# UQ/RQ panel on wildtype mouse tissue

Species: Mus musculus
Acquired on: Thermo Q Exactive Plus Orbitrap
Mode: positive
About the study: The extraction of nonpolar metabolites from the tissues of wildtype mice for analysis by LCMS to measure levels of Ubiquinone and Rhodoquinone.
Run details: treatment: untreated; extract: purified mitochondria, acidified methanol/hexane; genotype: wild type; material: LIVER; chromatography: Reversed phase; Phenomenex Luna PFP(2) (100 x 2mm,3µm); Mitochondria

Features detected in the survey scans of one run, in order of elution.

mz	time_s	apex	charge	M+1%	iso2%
791.023	585	2.3e4	-	-	-
943.971	585	2.3e4	-	-	-
602.196	585	2.0e4	-	-	-
776.548	585	5.9e4	-	-	-
825.046	585	4.3e4	-	-	-
831.583	585	4.0e4	-	-	-
814.016	585	3.9e4	1	75	-
915.990	585	3.4e4	-	-	-
846.485	585	3.3e4	-	-	-
789.651	585	3.3e4	-	-	-
872.995	585	3.2e4	-	-	-
871.988	585	3.2e4	-	-	-
971.420	585	2.9e4	-	-	-
911.975	585	2.8e4	-	-	-
854.438	585	5.6e4	-	-	-
931.478	585	5.5e4	-	-	-
878.980	585	4.6e4	-	-	-
864.984	585	3.7e4	-	-	-
888.983	585	3.5e4	-	-	-
649.521	585	3.2e4	-	-	-
897.986	585	3.1e4	-	-	-
909.995	585	3.0e4	-	-	-
896.986	585	3.0e4	-	-	-
957.477	585	2.8e4	-	-	-
750.532	585	2.0e4	-	-	-
793.020	585	2.0e4	-	-	-
945.964	585	1.9e4	-	-	-
807.066	585	1.8e4	-	-	-
603.197	585	1.8e4	-	-	-
859.441	585	6.0e4	-	-	-
798.607	585	5.8e4	-	-	-
935.518	585	5.1e4	-	-	-
815.526	585	5.1e4	-	-	-
913.463	585	4.9e4	-	-	-
802.469	585	4.9e4	-	-	-
872.718	585	4.6e4	1	43	-
904.986	585	4.5e4	-	-	-
892.994	585	4.1e4	1	80	-
900.725	585	3.4e4	-	-	-
826.038	585	3.3e4	-	-	-
